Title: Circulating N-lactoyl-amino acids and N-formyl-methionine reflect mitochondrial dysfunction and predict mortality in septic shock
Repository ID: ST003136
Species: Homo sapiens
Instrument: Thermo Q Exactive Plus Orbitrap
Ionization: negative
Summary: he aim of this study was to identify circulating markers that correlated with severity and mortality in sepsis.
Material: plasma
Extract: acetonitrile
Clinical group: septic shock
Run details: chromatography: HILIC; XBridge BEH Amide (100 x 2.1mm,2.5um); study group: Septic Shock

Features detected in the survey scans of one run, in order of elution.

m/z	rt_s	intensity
288.620	154	7.3e5
208.062	154	7.3e5
172.958	154	6.6e5
119.017	154	4.8e5
213.086	154	4.8e5
185.118	154	3.6e5
151.040	154	3.5e5
148.077	154	3.4e5
446.291	154	3.4e5
319.140	154	3.2e5
183.103	154	3.2e5
328.162	154	2.9e5
265.108	154	2.6e5
103.015	154	2.5e5
285.207	154	1.8e5
197.082	154	1.8e5
171.066	154	1.7e5
181.087	154	1.7e5
285.055	154	1.6e5
269.140	154	1.6e5
253.108	154	1.5e5
341.124	154	1.5e5
260.096	154	1.5e5
471.242	154	1.5e5
303.055	154	1.5e5
219.992	154	1.4e5
499.292	154	1.4e5
214.094	154	1.4e5
398.102	154	1.3e5
265.145	154	1.1e5
343.140	154	1.1e5
155.071	154	1.1e5
339.018	154	9.7e4
166.051	154	9.1e4
429.213	154	9.1e4
185.046	154	8.8e4
164.072	154	8.3e4
193.035	154	8.3e4
173.957	154	8.3e4
169.087	154	8.2e4
108.022	154	8.1e4
369.228	154	7.8e4
293.140	154	7.3e4
226.055	154	7.2e4
175.985	154	6.8e4
116.035	154	6.1e4
184.000	154	5.4e4
365.124	154	4.6e4
138.056	154	4.4e4
116.929	155	1.0e6
75.009	155	9.6e5
155.002	155	7.7e5
305.161	155	6.9e5
202.109	155	6.5e5
223.061	155	5.5e5
143.035	155	5.3e5
170.082	155	3.3e5
317.124	155	2.7e5
355.072	155	2.7e5
76.970	155	2.5e5
172.098	155	2.1e5
200.002	155	2.1e5
511.219	155	1.9e5
201.113	155	1.9e5
229.081	155	1.8e5
199.098	155	1.8e5
207.103	155	1.7e5
88.004	155	1.6e5
227.129	155	1.4e5
218.031	155	1.4e5
551.236	155	1.2e5
160.077	155	1.2e5
332.118	155	1.2e5
283.167	155	1.2e5
196.994	155	1.2e5
117.929	155	1.2e5
232.976	155	1.2e5
154.947	155	1.1e5
383.084	155	1.1e5
161.082	155	1.1e5
283.192	155	1.0e5
245.093	155	9.7e4
180.067	155	9.6e4
407.112	155	9.0e4
179.038	155	8.8e4
229.145	155	8.4e4
282.252	155	8.3e4
358.087	155	8.3e4
195.115	155	7.9e4
199.007	155	7.6e4
289.617	155	7.4e4
441.249	155	6.3e4
497.276	155	6.2e4
427.197	155	6.2e4
279.135	155	5.8e4
302.107	155	5.6e4
193.087	155	5.5e4
314.097	155	5.4e4
296.096	155	5.3e4
383.098	155	5.0e4
331.140	155	4.8e4
183.030	155	4.6e4
255.087	155	4.6e4
112.040	155	4.5e4
162.023	157	7.8e5
139.007	157	7.0e5
156.996	157	6.6e5
137.024	157	4.1e5
189.113	157	3.1e5
209.046	157	2.9e5
449.113	157	2.7e5
473.145	157	2.6e5
514.284	157	2.5e5
173.082	157	2.3e5
223.098	157	2.1e5
225.077	157	2.0e5
295.112	157	1.8e5
349.168	157	1.7e5
232.029	157	1.7e5
99.045	157	1.7e5
391.042	157	1.1e5
167.046	157	1.1e5
106.059	157	1.0e5
158.950	157	9.8e4
127.076	157	9.4e4
185.082	157	8.7e4
102.020	157	8.7e4
275.104	157	8.3e4
120.012	157	8.1e4
190.051	157	7.9e4
201.077	157	7.8e4
187.061	157	7.8e4
115.945	157	7.7e4
291.172	157	7.1e4
343.995	157	7.1e4
177.092	157	6.4e4
295.059	157	6.2e4
212.012	157	6.1e4
207.066	157	5.9e4
297.207	157	5.9e4
141.056	157	5.7e4
220.887	157	5.6e4
152.035	157	5.5e4
138.020	157	5.4e4
317.115	157	5.1e4
779.276	157	5.0e4
221.082	157	4.1e4
103.004	158	6.1e5
567.231	158	3.8e5
777.274	158	2.8e5
112.004	158	2.6e5
331.176	158	2.5e5
558.100	158	2.2e5
369.386	158	2.0e5
203.129	158	1.6e5
357.101	158	1.6e5
352.104	158	1.4e5
127.999	158	1.4e5
187.098	158	1.3e5
159.066	158	1.2e5
447.295	158	1.1e5
200.986	158	1.1e5
233.013	158	1.0e5
505.033	158	1.0e5
547.203	158	9.6e4
311.169	158	9.0e4
325.185	158	8.5e4
179.071	158	8.2e4
214.145	158	7.9e4
225.113	158	7.6e4
377.197	158	7.0e4
259.028	158	6.4e4
114.934	158	6.2e4
434.143	158	6.0e4
193.063	158	5.8e4
151.007	158	5.8e4
161.056	158	5.8e4
309.207	158	5.8e4
166.984	158	5.5e4
574.229	158	5.4e4
331.192	158	4.2e4
451.159	159	5.8e5
219.124	159	3.7e5
369.393	159	2.5e5
507.224	159	2.5e5
131.035	159	2.3e5
180.034	159	2.1e5
368.925	159	2.0e5
165.092	159	2.0e5
439.163	159	1.9e5
192.115	159	1.9e5
136.052	159	1.0e5
467.133	159	9.2e4
387.075	159	5.5e4
205.087	159	5.0e4
92.023	160	1.7e5
118.041	160	1.6e5
562.230	160	1.4e5
82.261	160	1.1e5
215.015	160	7.6e4
